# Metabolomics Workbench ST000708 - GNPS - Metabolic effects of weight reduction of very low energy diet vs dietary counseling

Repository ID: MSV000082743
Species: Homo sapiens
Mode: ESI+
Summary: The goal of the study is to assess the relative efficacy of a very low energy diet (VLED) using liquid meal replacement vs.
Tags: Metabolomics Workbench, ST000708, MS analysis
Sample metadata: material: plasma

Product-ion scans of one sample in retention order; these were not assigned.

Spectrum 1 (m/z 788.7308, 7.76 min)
| m/z | rel. int. |
|---|---|
| 184.074 | 100 |
| 185.077 | 28 |
| 770.661 | 11 |
| 786.152 | 8 |
| 125.001 | 4 |

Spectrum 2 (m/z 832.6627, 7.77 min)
| m/z | rel. int. |
|---|---|
| 832.651 | 100 |
| 803.122 | 5 |
| 670.628 | 4 |
| 184.072 | 4 |
| 612.608 | 4 |
| 774.629 | 3 |
| 792.562 | 3 |
| 630.616 | 2 |
| 774.670 | 2 |
| 649.514 | 2 |
| 652.625 | 2 |
| 691.597 | 2 |
| 652.673 | 1 |
| 612.588 | 1 |
| 387.281 | 1 |
| 830.007 | 1 |
| 773.512 | 1 |
| 517.845 | 1 |
| 630.593 | 1 |
| 613.608 | 1 |
| 803.640 | 1 |
| 448.348 | 1 |
| 773.483 | 1 |
| 773.534 | 1 |
| 766.524 | 1 |
| 745.583 | 1 |
| 630.642 | 1 |
| 446.333 | 1 |

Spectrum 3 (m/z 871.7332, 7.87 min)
| m/z | rel. int. |
|---|---|
| 813.684 | 100 |
| 184.073 | 16 |
| 812.556 | 15 |
| 811.649 | 4 |
| 688.575 | 3 |
| 811.563 | 2 |
| 811.691 | 2 |

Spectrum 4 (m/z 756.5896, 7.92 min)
| m/z | rel. int. |
|---|---|
| 756.581 | 100 |
| 337.273 | 28 |
| 420.323 | 14 |
| 615.575 | 5 |
| 184.072 | 4 |
| 460.281 | 2 |
| 738.576 | 2 |
| 335.337 | 2 |
| 322.349 | 1 |
| 476.358 | 1 |
| 263.240 | 1 |
| 738.551 | 1 |
| 351.312 | 1 |
| 615.549 | 1 |
| 494.340 | 1 |
| 494.360 | 1 |

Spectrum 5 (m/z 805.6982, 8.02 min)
| m/z | rel. int. |
|---|---|
| 805.697 | 100 |
| 184.073 | 12 |
| 185.078 | 6 |
| 186.081 | 5 |
| 746.570 | 3 |
| 746.483 | 2 |
| 787.678 | 2 |
| 803.121 | 2 |
| 622.502 | 1 |
| 801.648 | 1 |
| 622.465 | 1 |
| 414.260 | 1 |
| 801.706 | 1 |
| 762.564 | 1 |
| 746.459 | 1 |
| 640.577 | 1 |
| 339.316 | 1 |
| 125.000 | 1 |

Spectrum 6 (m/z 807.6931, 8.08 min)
| m/z | rel. int. |
|---|---|
| 807.688 | 100 |
| 748.616 | 18 |
| 624.624 | 7 |
| 748.555 | 3 |
| 184.073 | 2 |
| 748.497 | 2 |
| 624.564 | 1 |
| 600.606 | 1 |
| 805.099 | 1 |
| 624.495 | 1 |
| 594.609 | 1 |
| 185.074 | 1 |

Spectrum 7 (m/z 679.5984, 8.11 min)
| m/z | rel. int. |
|---|---|
| 59.063 | 100 |
| 490.396 | 92 |
| 382.299 | 76 |
| 381.303 | 71 |
| 379.288 | 57 |
| 662.542 | 49 |
| 380.291 | 48 |
| 383.313 | 44 |
| 602.530 | 43 |
| 644.523 | 35 |
| 578.591 | 34 |
| 384.317 | 30 |
| 581.530 | 26 |
| 489.381 | 24 |
| 574.503 | 24 |
| 662.593 | 22 |
| 436.346 | 18 |
| 662.504 | 17 |
| 574.488 | 17 |
| 661.627 | 16 |
| 602.592 | 14 |
| 382.314 | 14 |
| 369.348 | 14 |
| 546.441 | 13 |
| 546.477 | 13 |
| 492.414 | 13 |
| 266.274 | 12 |
| 643.610 | 11 |

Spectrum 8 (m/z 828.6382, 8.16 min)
| m/z | rel. int. |
|---|---|
| 184.073 | 100 |
| 810.682 | 77 |
| 648.628 | 27 |
| 630.617 | 26 |
| 185.076 | 14 |
| 264.268 | 10 |
| 666.641 | 4 |
| 618.625 | 3 |
| 645.475 | 3 |
| 632.616 | 3 |

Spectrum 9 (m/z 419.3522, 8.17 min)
| m/z | rel. int. |
|---|---|
| 419.348 | 100 |
| 149.023 | 98 |
| 107.049 | 87 |
| 149.059 | 75 |
| 293.164 | 39 |
| 167.069 | 31 |
| 275.167 | 21 |
| 107.065 | 20 |
| 127.145 | 16 |
| 121.067 | 13 |
| 71.088 | 11 |
| 57.072 | 8 |
| 167.032 | 7 |
| 167.043 | 7 |
| 85.099 | 5 |
| 85.108 | 2 |

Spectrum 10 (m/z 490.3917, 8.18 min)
| m/z | rel. int. |
|---|---|
| 490.395 | 100 |
| 100.113 | 66 |
| 161.097 | 23 |
| 203.128 | 6 |
| 83.102 | 4 |

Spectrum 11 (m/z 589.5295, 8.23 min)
| m/z | rel. int. |
|---|---|
| 59.062 | 100 |
| 589.525 | 77 |
| 221.117 | 59 |
| 399.279 | 24 |

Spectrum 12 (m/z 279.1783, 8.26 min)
| m/z | rel. int. |
|---|---|
| 149.023 | 100 |
| 98.976 | 87 |
| 159.033 | 55 |
| 201.045 | 48 |
| 158.996 | 33 |
| 219.091 | 15 |
| 219.056 | 13 |
| 205.086 | 8 |
| 279.175 | 5 |
| 121.028 | 4 |
| 173.051 | 4 |
| 171.036 | 3 |

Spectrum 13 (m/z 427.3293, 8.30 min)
| m/z | rel. int. |
|---|---|
| 427.330 | 100 |
| 418.318 | 31 |
| 162.947 | 19 |
| 185.117 | 13 |
| 222.021 | 11 |
| 418.338 | 6 |
| 264.268 | 5 |
| 286.692 | 4 |
| 264.275 | 4 |
| 118.920 | 2 |
| 163.003 | 1 |
| 157.120 | 1 |
| 218.148 | 1 |
| 184.079 | 1 |

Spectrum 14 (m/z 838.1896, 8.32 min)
| m/z | rel. int. |
|---|---|
| 779.612 | 100 |
| 778.607 | 84 |
| 654.616 | 56 |
| 655.617 | 47 |
| 838.183 | 10 |

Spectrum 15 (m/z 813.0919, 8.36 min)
| m/z | rel. int. |
|---|---|
| 794.688 | 100 |
| 632.634 | 47 |
| 264.269 | 37 |
| 795.686 | 36 |
| 184.073 | 29 |
| 633.636 | 14 |
| 614.623 | 13 |
| 650.646 | 6 |
| 252.271 | 3 |
| 615.629 | 3 |
| 788.604 | 3 |
| 651.657 | 2 |
| 265.273 | 2 |
| 616.643 | 2 |

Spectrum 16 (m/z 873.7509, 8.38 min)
| m/z | rel. int. |
|---|---|
| 815.701 | 100 |
| 814.585 | 34 |
| 873.748 | 27 |
| 184.073 | 23 |
| 690.594 | 9 |
| 838.687 | 8 |
| 814.553 | 7 |
| 813.576 | 7 |
| 870.855 | 6 |
| 837.688 | 6 |
| 786.564 | 4 |
| 778.637 | 4 |
| 786.617 | 4 |

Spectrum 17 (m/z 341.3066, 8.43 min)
| m/z | rel. int. |
|---|---|
| 341.305 | 100 |
| 229.045 | 12 |
| 285.281 | 7 |
| 324.215 | 6 |
| 91.049 | 5 |
| 127.082 | 5 |
| 152.065 | 4 |
| 299.174 | 3 |
| 165.067 | 3 |
| 137.135 | 3 |
| 215.024 | 3 |
| 153.073 | 2 |
| 71.090 | 2 |
| 166.079 | 2 |
| 126.121 | 1 |

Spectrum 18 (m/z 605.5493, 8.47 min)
| m/z | rel. int. |
|---|---|
| 264.269 | 100 |
| 265.272 | 89 |
| 605.546 | 47 |
| 587.597 | 35 |
| 236.238 | 24 |
| 237.241 | 15 |
| 282.279 | 13 |
| 283.283 | 13 |
| 575.591 | 11 |
| 252.269 | 10 |
| 250.253 | 9 |
| 253.272 | 8 |
| 251.256 | 7 |
| 341.356 | 4 |
| 254.247 | 4 |
| 267.267 | 3 |
| 135.114 | 3 |
| 268.258 | 3 |
| 95.088 | 2 |
| 340.354 | 2 |
| 238.246 | 2 |

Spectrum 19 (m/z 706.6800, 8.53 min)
| m/z | rel. int. |
|---|---|
| 706.683 | 100 |
| 409.334 | 57 |
| 545.461 | 20 |
| 489.403 | 19 |
| 491.414 | 18 |
| 411.341 | 15 |
| 407.320 | 15 |
| 463.381 | 13 |
| 517.421 | 12 |
| 519.451 | 11 |
| 184.075 | 8 |
| 489.382 | 8 |
| 435.348 | 8 |
| 629.535 | 7 |
| 689.585 | 7 |
| 463.358 | 7 |
| 370.360 | 6 |
| 59.062 | 6 |
| 573.500 | 6 |
| 689.567 | 5 |
| 517.434 | 4 |
| 573.484 | 3 |
| 337.229 | 3 |
| 336.224 | 3 |
| 155.161 | 2 |
| 125.004 | 2 |
| 185.084 | 2 |
| 411.367 | 2 |

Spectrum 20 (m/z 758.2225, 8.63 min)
| m/z | rel. int. |
|---|---|
| 758.216 | 100 |
| 184.072 | 28 |
| 281.051 | 14 |
| 503.103 | 11 |
| 429.083 | 6 |
| 355.071 | 5 |
| 341.019 | 5 |
| 415.035 | 4 |
| 221.084 | 4 |
| 147.066 | 2 |
| 267.000 | 1 |
| 326.968 | 1 |
| 756.136 | 1 |
| 207.030 | 1 |
| 475.000 | 1 |

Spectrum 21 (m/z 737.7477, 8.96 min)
| m/z | rel. int. |
|---|---|
| 737.747 | 100 |
| 88.113 | 27 |
| 702.564 | 18 |
| 650.642 | 13 |
| 632.625 | 12 |
| 579.532 | 9 |
| 431.285 | 8 |
| 720.506 | 6 |
| 547.471 | 5 |
| 548.469 | 5 |
| 492.409 | 4 |
| 439.377 | 4 |
| 178.997 | 4 |
| 439.356 | 3 |
| 442.387 | 3 |
| 720.534 | 3 |
| 438.360 | 3 |
| 686.547 | 2 |
| 432.277 | 2 |
| 622.067 | 2 |
| 448.265 | 2 |
| 702.610 | 2 |
| 720.585 | 2 |
| 686.623 | 2 |
| 677.573 | 2 |
| 632.657 | 2 |
| 493.399 | 2 |
| 491.389 | 2 |

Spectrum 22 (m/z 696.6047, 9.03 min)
| m/z | rel. int. |
|---|---|
| 696.600 | 100 |
| 369.353 | 77 |
| 311.223 | 12 |
| 678.676 | 12 |
| 397.331 | 10 |
| 581.541 | 9 |
| 437.361 | 9 |
| 451.378 | 6 |
| 293.211 | 6 |
| 563.495 | 5 |
| 509.453 | 4 |
| 423.349 | 3 |
| 679.562 | 3 |
| 161.132 | 3 |
| 507.443 | 3 |
| 535.476 | 2 |
| 660.663 | 2 |
| 275.196 | 2 |
| 147.118 | 2 |
| 549.486 | 2 |
| 439.374 | 2 |
| 328.315 | 2 |
| 135.117 | 2 |
| 465.395 | 2 |
| 215.177 | 2 |
| 694.396 | 2 |
| 189.164 | 2 |
| 193.208 | 2 |

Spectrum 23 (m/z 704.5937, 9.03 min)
| m/z | rel. int. |
|---|---|
| 704.584 | 100 |
| 369.348 | 28 |
| 184.074 | 24 |
| 669.564 | 15 |
| 686.677 | 5 |
| 185.070 | 4 |
| 383.330 | 4 |
| 335.217 | 3 |
| 287.268 | 2 |
| 161.128 | 1 |

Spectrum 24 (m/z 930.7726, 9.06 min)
| m/z | rel. int. |
|---|---|
| 930.766 | 100 |
| 631.491 | 32 |
| 603.536 | 13 |
| 629.473 | 6 |
| 913.746 | 6 |
| 895.743 | 4 |
| 633.511 | 4 |
| 293.211 | 4 |
| 577.522 | 2 |
| 893.723 | 1 |
| 184.074 | 1 |
| 657.512 | 1 |
| 605.477 | 1 |
| 871.643 | 1 |
| 577.497 | 1 |
| 893.694 | 1 |

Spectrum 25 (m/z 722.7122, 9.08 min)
| m/z | rel. int. |
|---|---|
| 425.361 | 100 |
| 722.710 | 56 |
| 463.376 | 40 |
| 477.393 | 25 |
| 561.486 | 24 |
| 423.347 | 21 |
| 547.474 | 19 |
| 437.363 | 17 |
| 519.434 | 15 |
| 491.408 | 14 |
| 533.453 | 12 |
| 575.503 | 10 |
| 369.348 | 10 |
| 451.381 | 9 |
| 465.394 | 8 |
| 479.414 | 8 |
| 449.352 | 8 |
| 589.521 | 7 |
| 505.419 | 7 |
| 59.064 | 7 |
| 607.562 | 6 |
| 705.599 | 6 |
| 535.468 | 6 |
| 491.389 | 5 |
| 493.435 | 5 |
| 435.343 | 3 |
| 439.378 | 3 |
| 477.424 | 3 |

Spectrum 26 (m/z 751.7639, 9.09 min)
| m/z | rel. int. |
|---|---|
| 751.759 | 100 |
| 88.114 | 30 |
| 646.650 | 11 |
| 664.644 | 10 |
| 634.651 | 5 |
| 691.497 | 3 |
| 646.669 | 3 |
| 59.066 | 2 |
| 646.681 | 2 |
| 616.655 | 2 |
| 89.118 | 2 |
| 733.700 | 1 |
| 628.633 | 1 |
| 89.027 | 1 |
| 433.343 | 1 |
| 264.267 | 1 |
| 664.685 | 1 |
| 652.645 | 1 |
| 652.666 | 1 |
| 264.281 | 1 |
| 370.349 | 1 |

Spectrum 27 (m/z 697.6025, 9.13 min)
| m/z | rel. int. |
|---|---|
| 697.594 | 100 |
| 370.352 | 16 |
| 369.350 | 11 |
| 582.544 | 4 |
| 371.351 | 3 |
| 679.685 | 2 |
| 293.213 | 2 |
| 662.624 | 2 |
| 440.372 | 1 |
| 371.372 | 1 |
| 679.661 | 1 |
| 689.547 | 1 |
| 147.122 | 1 |
| 243.210 | 1 |
| 327.245 | 1 |
| 258.226 | 1 |
| 680.628 | 1 |
| 109.100 | 1 |
| 135.118 | 1 |
| 175.150 | 1 |
| 161.129 | 1 |
| 311.234 | 1 |
| 564.505 | 1 |
| 423.352 | 1 |
| 661.677 | 1 |
| 205.192 | 1 |
| 294.210 | 1 |
| 592.565 | 1 |

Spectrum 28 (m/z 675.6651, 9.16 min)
| m/z | rel. int. |
|---|---|
| 640.629 | 100 |
| 360.353 | 21 |
| 675.666 | 11 |
| 658.638 | 2 |

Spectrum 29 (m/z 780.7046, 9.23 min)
| m/z | rel. int. |
|---|---|
| 780.695 | 100 |
| 745.620 | 21 |
| 88.113 | 14 |
| 721.475 | 10 |
| 597.485 | 9 |
| 745.653 | 8 |
| 475.334 | 8 |
| 640.620 | 6 |
| 577.507 | 6 |
| 577.531 | 5 |
| 184.075 | 5 |
| 523.464 | 5 |
| 474.331 | 4 |
| 475.315 | 4 |
| 679.615 | 4 |
| 223.046 | 4 |
| 721.449 | 3 |
| 763.629 | 3 |
| 597.460 | 3 |
| 547.461 | 3 |
| 221.050 | 3 |
| 467.416 | 2 |
| 575.517 | 2 |
| 778.135 | 2 |
| 763.603 | 2 |
| 762.571 | 2 |
| 549.485 | 2 |
| 661.658 | 2 |

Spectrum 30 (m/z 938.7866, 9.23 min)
| m/z | rel. int. |
|---|---|
| 938.775 | 100 |
| 903.741 | 71 |
| 601.518 | 26 |
| 577.520 | 14 |
| 575.505 | 10 |
| 621.487 | 5 |
| 623.505 | 5 |
| 921.747 | 5 |
| 603.540 | 4 |
| 920.786 | 3 |
| 285.220 | 3 |
| 837.696 | 3 |
| 617.540 | 2 |
| 309.220 | 2 |
| 267.209 | 2 |
| 599.494 | 2 |
| 625.535 | 2 |
| 885.716 | 2 |

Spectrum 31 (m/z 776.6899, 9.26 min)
| m/z | rel. int. |
|---|---|
| 640.628 | 100 |
| 88.114 | 51 |
| 716.573 | 20 |
| 481.408 | 15 |
| 577.531 | 14 |
| 184.075 | 13 |
| 759.711 | 11 |
| 102.094 | 7 |
| 460.378 | 6 |
| 575.511 | 6 |
| 675.659 | 6 |
| 523.469 | 5 |
| 716.596 | 5 |
| 680.609 | 5 |
| 360.361 | 4 |
| 639.915 | 4 |
| 516.387 | 4 |
| 477.360 | 4 |
| 432.362 | 4 |
| 360.341 | 3 |
| 675.678 | 3 |
| 658.632 | 3 |
| 759.606 | 3 |
| 478.398 | 3 |
| 432.347 | 2 |

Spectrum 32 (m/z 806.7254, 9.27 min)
| m/z | rel. int. |
|---|---|
| 702.599 | 100 |
| 184.073 | 60 |
| 575.501 | 51 |
| 88.113 | 40 |
| 343.257 | 19 |
| 623.480 | 13 |
| 747.502 | 13 |
| 603.523 | 12 |
| 495.439 | 11 |
| 789.689 | 10 |
| 549.509 | 9 |
| 746.602 | 9 |
| 747.475 | 9 |
| 547.463 | 6 |
| 623.508 | 6 |
| 577.522 | 5 |
| 495.465 | 5 |
| 547.483 | 4 |
| 533.419 | 4 |
| 549.475 | 4 |
| 105.034 | 4 |
| 601.525 | 3 |
| 575.550 | 3 |
| 521.465 | 3 |
| 519.462 | 3 |
| 771.626 | 3 |
| 422.317 | 3 |
| 561.448 | 3 |

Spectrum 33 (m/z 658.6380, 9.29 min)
| m/z | rel. int. |
|---|---|
| 640.628 | 100 |
| 360.356 | 13 |
| 658.645 | 12 |

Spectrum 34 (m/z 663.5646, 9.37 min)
| m/z | rel. int. |
|---|---|
| 663.567 | 100 |
| 369.355 | 21 |
| 295.225 | 12 |
| 607.396 | 6 |
| 551.336 | 5 |
| 495.274 | 3 |
| 551.310 | 3 |
| 277.213 | 2 |
| 439.195 | 2 |
| 161.134 | 2 |
| 205.200 | 1 |
| 495.264 | 1 |
| 661.328 | 1 |
| 603.616 | 1 |
| 551.375 | 1 |
| 135.116 | 1 |
| 229.198 | 1 |
| 243.217 | 1 |
| 163.145 | 1 |
| 266.316 | 1 |
| 277.225 | 1 |
| 247.248 | 1 |
| 383.318 | 1 |
| 167.115 | 1 |
| 645.672 | 1 |
| 266.283 | 1 |

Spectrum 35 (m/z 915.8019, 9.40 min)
| m/z | rel. int. |
|---|---|
| 880.748 | 100 |
| 616.507 | 38 |
| 578.521 | 36 |
| 898.762 | 31 |
| 602.520 | 27 |
| 615.492 | 26 |
| 618.526 | 24 |
| 577.524 | 12 |
| 617.507 | 12 |
| 604.541 | 9 |
| 624.503 | 9 |
| 286.223 | 6 |
| 598.488 | 6 |
| 577.504 | 6 |
| 898.710 | 5 |
| 620.547 | 5 |
| 594.514 | 5 |
| 591.505 | 5 |
| 601.525 | 5 |
| 601.546 | 4 |
| 897.759 | 4 |
| 862.730 | 4 |
| 597.493 | 4 |
| 285.216 | 3 |
| 313.282 | 3 |
| 603.542 | 3 |
| 814.705 | 3 |
| 618.498 | 2 |

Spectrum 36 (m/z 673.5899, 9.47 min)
| m/z | rel. int. |
|---|---|
| 673.594 | 100 |
| 369.352 | 47 |
| 367.338 | 8 |
| 305.247 | 6 |
| 243.210 | 4 |
| 161.133 | 3 |
| 205.198 | 1 |
| 135.118 | 1 |
| 235.168 | 1 |
| 259.247 | 1 |
| 147.114 | 1 |

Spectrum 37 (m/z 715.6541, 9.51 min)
| m/z | rel. int. |
|---|---|
| 715.657 | 100 |
| 441.385 | 21 |
| 440.376 | 12 |
| 469.421 | 10 |
| 526.492 | 9 |
| 442.390 | 9 |
| 554.523 | 8 |
| 439.379 | 7 |
| 552.505 | 7 |
| 440.395 | 7 |
| 445.196 | 6 |
| 525.506 | 6 |
| 439.404 | 5 |
| 526.528 | 4 |
| 470.454 | 4 |
| 414.369 | 4 |
| 442.375 | 3 |
| 498.454 | 2 |
| 497.458 | 2 |
| 415.393 | 2 |
| 413.352 | 2 |
| 412.349 | 2 |
| 470.406 | 2 |
| 468.415 | 1 |
| 442.407 | 1 |
| 582.537 | 1 |

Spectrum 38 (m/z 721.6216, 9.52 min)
| m/z | rel. int. |
|---|---|
| 721.623 | 100 |
| 580.533 | 11 |
| 549.476 | 6 |
| 451.216 | 5 |
| 439.379 | 5 |
| 717.582 | 5 |
| 577.510 | 4 |
| 493.431 | 4 |
| 465.402 | 3 |
| 702.714 | 3 |
| 703.670 | 2 |
| 59.062 | 2 |
| 597.506 | 2 |
| 465.383 | 2 |
| 59.070 | 2 |
| 184.071 | 1 |
| 467.403 | 1 |

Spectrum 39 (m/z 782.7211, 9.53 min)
| m/z | rel. int. |
|---|---|
| 184.073 | 100 |
| 782.719 | 74 |
| 723.490 | 16 |
| 599.494 | 14 |
| 88.112 | 11 |
| 575.517 | 10 |
| 747.624 | 8 |
| 146.981 | 7 |
| 599.512 | 6 |
| 780.126 | 6 |
| 764.899 | 4 |
| 723.556 | 4 |
| 477.328 | 4 |

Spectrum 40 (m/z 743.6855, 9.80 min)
| m/z | rel. int. |
|---|---|
| 743.683 | 100 |
| 469.417 | 34 |
| 470.422 | 20 |
| 468.409 | 17 |
| 554.514 | 16 |
| 553.507 | 11 |
| 497.451 | 10 |
| 526.480 | 8 |
| 552.516 | 7 |
| 525.483 | 6 |
| 498.451 | 6 |
| 441.382 | 5 |
| 442.393 | 4 |
| 467.402 | 3 |
| 496.437 | 3 |
| 524.473 | 3 |
| 552.496 | 3 |
| 440.389 | 2 |
| 240.231 | 1 |
| 467.425 | 1 |
| 690.483 | 1 |
| 582.520 | 1 |
| 582.558 | 1 |

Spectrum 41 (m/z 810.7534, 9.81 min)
| m/z | rel. int. |
|---|---|
| 810.746 | 100 |
| 184.073 | 47 |
| 88.113 | 22 |
| 579.543 | 9 |
| 808.083 | 5 |
| 808.001 | 3 |
| 751.589 | 3 |
| 808.118 | 3 |
| 468.415 | 3 |
| 522.451 | 2 |

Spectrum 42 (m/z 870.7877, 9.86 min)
| m/z | rel. int. |
|---|---|
| 573.487 | 100 |
| 853.723 | 72 |
| 599.500 | 64 |
| 575.497 | 43 |
| 574.486 | 28 |
| 597.482 | 27 |
| 571.471 | 14 |
| 572.475 | 12 |
| 596.474 | 11 |
| 548.475 | 10 |
| 598.485 | 10 |
| 549.480 | 10 |
| 577.508 | 9 |
| 601.518 | 9 |
| 576.508 | 8 |
| 835.714 | 7 |
| 547.473 | 5 |
| 600.505 | 4 |
| 595.478 | 3 |
| 261.221 | 3 |
| 337.276 | 3 |
| 570.456 | 3 |
| 624.513 | 3 |
| 625.498 | 2 |

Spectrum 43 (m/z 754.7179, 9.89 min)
| m/z | rel. int. |
|---|---|
| 481.426 | 100 |
| 509.457 | 100 |
| 495.442 | 86 |
| 537.488 | 56 |
| 467.410 | 25 |
| 523.470 | 25 |
| 565.516 | 22 |
| 551.504 | 10 |
| 453.395 | 8 |

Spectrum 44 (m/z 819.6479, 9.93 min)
| m/z | rel. int. |
|---|---|
| 522.460 | 100 |
| 546.460 | 89 |
| 574.491 | 79 |
| 521.457 | 61 |
| 524.476 | 48 |
| 548.475 | 47 |
| 802.699 | 46 |
| 545.457 | 45 |
| 576.507 | 44 |
| 602.522 | 43 |
| 520.445 | 40 |
| 573.488 | 33 |
| 523.471 | 28 |
| 519.441 | 24 |
| 547.472 | 24 |
| 575.501 | 19 |
| 601.516 | 16 |
| 784.688 | 14 |
| 550.490 | 10 |
| 817.111 | 6 |
| 604.538 | 5 |
| 549.489 | 5 |
| 261.221 | 4 |
| 263.237 | 3 |
| 262.224 | 2 |
| 496.444 | 2 |
| 313.275 | 2 |

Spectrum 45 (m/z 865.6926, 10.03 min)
| m/z | rel. int. |
|---|---|
| 578.525 | 100 |
| 88.113 | 100 |
| 577.526 | 43 |
| 585.589 | 41 |
| 549.477 | 32 |
| 577.504 | 29 |
| 550.479 | 20 |
| 262.258 | 17 |
| 780.547 | 16 |
| 551.505 | 16 |
| 585.481 | 15 |
| 89.118 | 14 |
| 197.081 | 14 |
| 863.728 | 14 |
| 592.495 | 14 |
| 584.482 | 14 |
| 576.505 | 13 |
| 263.261 | 12 |
| 566.507 | 12 |
| 848.720 | 11 |
| 783.604 | 11 |
| 606.566 | 10 |
| 604.538 | 10 |
| 848.660 | 8 |
| 863.690 | 7 |
| 563.509 | 7 |
| 552.523 | 7 |

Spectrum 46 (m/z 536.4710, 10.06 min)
| m/z | rel. int. |
|---|---|
| 536.473 | 100 |
| 281.053 | 16 |
| 444.386 | 11 |
| 238.237 | 4 |
| 147.063 | 4 |
| 519.142 | 3 |
| 420.227 | 3 |
| 415.034 | 1 |

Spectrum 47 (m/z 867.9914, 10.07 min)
| m/z | rel. int. |
|---|---|
| 549.486 | 100 |
| 575.503 | 92 |
| 547.477 | 91 |
| 573.480 | 60 |
| 88.114 | 56 |
| 601.522 | 56 |
| 563.800 | 37 |
| 599.505 | 31 |
| 613.892 | 20 |
| 89.120 | 19 |
| 597.497 | 19 |
| 573.497 | 19 |
| 849.750 | 18 |
| 611.894 | 16 |
| 589.530 | 15 |
| 580.534 | 15 |
| 577.508 | 15 |
| 564.798 | 15 |
| 233.229 | 12 |
| 601.553 | 12 |
| 585.502 | 11 |
| 563.767 | 11 |
| 562.799 | 11 |
| 553.523 | 11 |
| 565.782 | 8 |
| 554.481 | 7 |
| 603.545 | 4 |
| 579.459 | 4 |

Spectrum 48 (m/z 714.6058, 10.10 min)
| m/z | rel. int. |
|---|---|
| 369.352 | 100 |
| 714.610 | 33 |
| 367.340 | 7 |
| 215.180 | 6 |
| 175.149 | 5 |
| 233.226 | 4 |
| 219.211 | 3 |
| 243.209 | 3 |
| 385.344 | 3 |
| 161.135 | 3 |
| 121.104 | 3 |
| 247.239 | 2 |
| 203.175 | 2 |
| 273.257 | 2 |

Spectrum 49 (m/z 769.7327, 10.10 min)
| m/z | rel. int. |
|---|---|
| 496.445 | 100 |
| 495.441 | 57 |
| 524.475 | 50 |
| 468.411 | 47 |
| 552.506 | 34 |
| 580.537 | 32 |
| 467.409 | 27 |
| 523.474 | 24 |
| 551.502 | 13 |
| 579.538 | 11 |
| 767.261 | 2 |

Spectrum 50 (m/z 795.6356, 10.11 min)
| m/z | rel. int. |
|---|---|
| 522.460 | 100 |
| 496.444 | 95 |
| 550.491 | 80 |
| 578.523 | 64 |
| 495.442 | 60 |
| 521.456 | 56 |
| 549.488 | 36 |
| 524.476 | 34 |
| 577.519 | 23 |
| 494.429 | 20 |
| 523.470 | 19 |
| 552.505 | 17 |
| 606.553 | 16 |
| 493.427 | 11 |
| 551.503 | 8 |
| 778.702 | 5 |
| 605.550 | 4 |
| 793.190 | 4 |

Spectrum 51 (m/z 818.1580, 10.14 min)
| m/z | rel. int. |
|---|---|
| 545.455 | 100 |
| 547.459 | 75 |
| 521.466 | 24 |
| 184.071 | 22 |
| 579.580 | 13 |
